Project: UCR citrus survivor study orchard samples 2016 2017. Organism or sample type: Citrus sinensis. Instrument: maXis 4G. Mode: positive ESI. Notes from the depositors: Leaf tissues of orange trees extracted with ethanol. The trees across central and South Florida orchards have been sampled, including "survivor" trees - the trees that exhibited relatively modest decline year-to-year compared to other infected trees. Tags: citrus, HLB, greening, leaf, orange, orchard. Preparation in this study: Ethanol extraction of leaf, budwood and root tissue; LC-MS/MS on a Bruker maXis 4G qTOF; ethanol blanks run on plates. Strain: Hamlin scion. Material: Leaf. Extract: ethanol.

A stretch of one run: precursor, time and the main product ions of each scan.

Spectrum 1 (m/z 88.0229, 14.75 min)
Mass Intensity
86.005 1.00
77.999 0.19
84.994 0.11
77.001 0.11

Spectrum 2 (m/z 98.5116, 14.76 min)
Mass Intensity
96.009 1.00
87.004 0.95
97.010 0.07
90.948 0.05
86.005 0.05
78.000 0.03
91.089 0.02
95.012 0.02

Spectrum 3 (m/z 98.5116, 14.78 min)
Mass Intensity
96.008 1.00
87.004 0.91
95.012 0.08
90.948 0.05
86.007 0.04
77.998 0.04

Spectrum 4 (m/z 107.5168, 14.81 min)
Mass Intensity
95.012 1.00
86.008 0.95
98.014 0.47
87.004 0.26
96.009 0.22
99.017 0.13
77.001 0.12
97.952 0.11

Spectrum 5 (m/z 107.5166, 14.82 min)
Mass Intensity
86.006 1.00
95.012 0.64
77.002 0.28
97.007 0.19
87.005 0.14
95.033 0.13
93.019 0.10
104.035 0.10
98.013 0.09
89.951 0.09
96.011 0.08
100.025 0.07
90.947 0.06

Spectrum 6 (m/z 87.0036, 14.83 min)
Mass Intensity
87.004 1.00
83.505 0.38

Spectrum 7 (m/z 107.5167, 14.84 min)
Mass Intensity
86.006 1.00
95.011 0.60
87.003 0.44
98.009 0.20
104.015 0.14
86.027 0.12
88.952 0.11
96.010 0.11
78.996 0.10
97.007 0.05

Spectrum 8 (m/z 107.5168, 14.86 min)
Mass Intensity
86.006 1.00
95.011 0.66
87.003 0.28
96.009 0.24
98.018 0.12
76.999 0.11
95.031 0.10
91.954 0.08
96.948 0.06

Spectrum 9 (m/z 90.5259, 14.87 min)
Mass Intensity
87.004 1.00
88.023 0.13
77.998 0.06
88.005 0.04
79.017 0.04

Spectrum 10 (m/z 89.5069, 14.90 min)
Mass Intensity
87.004 1.00
78.000 0.06
87.082 0.02

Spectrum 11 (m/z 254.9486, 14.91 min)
Mass Intensity
213.923 1.00
231.930 0.64
254.952 0.57
250.935 0.28
236.943 0.28
169.934 0.26
183.910 0.24
234.947 0.19
225.913 0.19
200.042 0.16
252.959 0.16
201.933 0.14
187.923 0.13
239.940 0.13
224.932 0.13
198.939 0.12
117.079 0.11
222.894 0.11
195.879 0.11
225.991 0.11
177.858 0.10
194.913 0.10
213.890 0.10
241.851 0.10
212.953 0.09
251.892 0.09
208.104 0.09
236.864 0.09

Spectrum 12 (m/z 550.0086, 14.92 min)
Mass Intensity
526.993 1.00
133.969 0.27
527.492 0.26
115.959 0.22
538.510 0.12
526.495 0.08
247.931 0.08
527.995 0.07
113.960 0.06
93.011 0.05
184.950 0.05
525.997 0.05
536.990 0.05
299.922 0.04
245.936 0.03
321.933 0.03
341.932 0.03
256.955 0.03
432.950 0.03
526.930 0.03
155.977 0.03
152.978 0.03
505.071 0.03
518.662 0.03
545.948 0.03
286.069 0.03
535.994 0.03
523.375 0.03

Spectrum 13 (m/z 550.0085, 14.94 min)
Mass Intensity
526.991 1.00
115.960 0.25
133.970 0.24
527.497 0.17
528.001 0.12
151.980 0.09
538.503 0.09
537.000 0.06
247.942 0.05
539.002 0.05
470.996 0.04
184.945 0.04
459.253 0.04
321.927 0.04
527.452 0.04
113.962 0.04
166.025 0.04
453.948 0.04
514.742 0.04
100.944 0.04
504.760 0.04
528.994 0.04
299.924 0.03
538.134 0.03
130.964 0.03
497.060 0.03
259.940 0.03
494.279 0.03

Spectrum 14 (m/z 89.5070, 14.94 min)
Mass Intensity
87.004 1.00
86.007 0.06
77.996 0.02

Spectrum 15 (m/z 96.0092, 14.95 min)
Mass Intensity
87.004 1.00
96.011 0.31
86.003 0.09
78.004 0.05
88.010 0.05
90.950 0.04
92.107 0.03

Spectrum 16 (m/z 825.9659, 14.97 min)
Mass Intensity
825.968 1.00
693.943 0.17
561.924 0.12
581.942 0.11
559.940 0.10
263.908 0.09
449.916 0.09
775.613 0.09
447.926 0.08
582.928 0.07
612.789 0.07
337.793 0.06
718.921 0.06
337.099 0.06
469.922 0.06
583.899 0.06
689.993 0.06
345.950 0.06
317.934 0.05
396.899 0.05
261.891 0.05
281.906 0.05
468.912 0.05
259.954 0.05
337.904 0.05
448.897 0.05
467.915 0.05
677.975 0.05

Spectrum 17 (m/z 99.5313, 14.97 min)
Mass Intensity
87.004 1.00
96.009 0.88
90.947 0.14
86.006 0.11
88.003 0.10
95.010 0.06
88.021 0.06
97.010 0.05
98.005 0.03
97.947 0.03
82.941 0.02
90.109 0.02

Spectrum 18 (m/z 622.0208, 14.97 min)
Mass Intensity
622.027 1.00
349.960 0.18
243.939 0.14
547.711 0.14
290.925 0.12
266.932 0.12
413.976 0.11
228.957 0.11
165.974 0.10
263.921 0.10
415.973 0.10
536.233 0.10
208.961 0.09
265.950 0.09
270.940 0.09
246.919 0.09
558.016 0.09
581.698 0.09
287.943 0.09
456.982 0.09
578.878 0.09
86.958 0.08
204.973 0.08
244.923 0.08
309.935 0.08
478.992 0.08
129.958 0.08
248.926 0.08

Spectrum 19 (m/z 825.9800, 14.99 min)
Mass Intensity
693.951 1.00
581.929 0.77
263.899 0.76
265.897 0.72
469.924 0.63
675.984 0.60
337.897 0.59
357.904 0.56
581.893 0.53
220.979 0.51
823.023 0.51
339.901 0.50
735.526 0.49
315.896 0.47
822.013 0.46
261.888 0.45
467.920 0.45
469.884 0.45
359.906 0.44
695.935 0.44
95.010 0.42
158.973 0.42
471.931 0.42
595.019 0.42
723.876 0.42
757.997 0.38
375.909 0.37
674.949 0.37

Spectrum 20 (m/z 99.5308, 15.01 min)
Mass Intensity
87.004 1.00
96.009 0.66
90.948 0.12
86.007 0.04
88.007 0.03
98.008 0.03
78.001 0.03
97.028 0.02

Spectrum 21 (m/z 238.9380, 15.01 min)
Mass Intensity
213.923 1.00
186.936 0.50
231.936 0.39
169.932 0.38
203.939 0.33
168.925 0.23
204.945 0.20
214.927 0.20
185.926 0.17
178.917 0.14
201.920 0.13
131.967 0.12
186.961 0.11
183.917 0.11
206.851 0.10
232.938 0.10
236.925 0.10
215.935 0.09
237.209 0.09
167.917 0.09
197.926 0.09
215.035 0.09
233.930 0.08
177.916 0.08
162.907 0.07
132.898 0.06
205.941 0.06
161.907 0.05
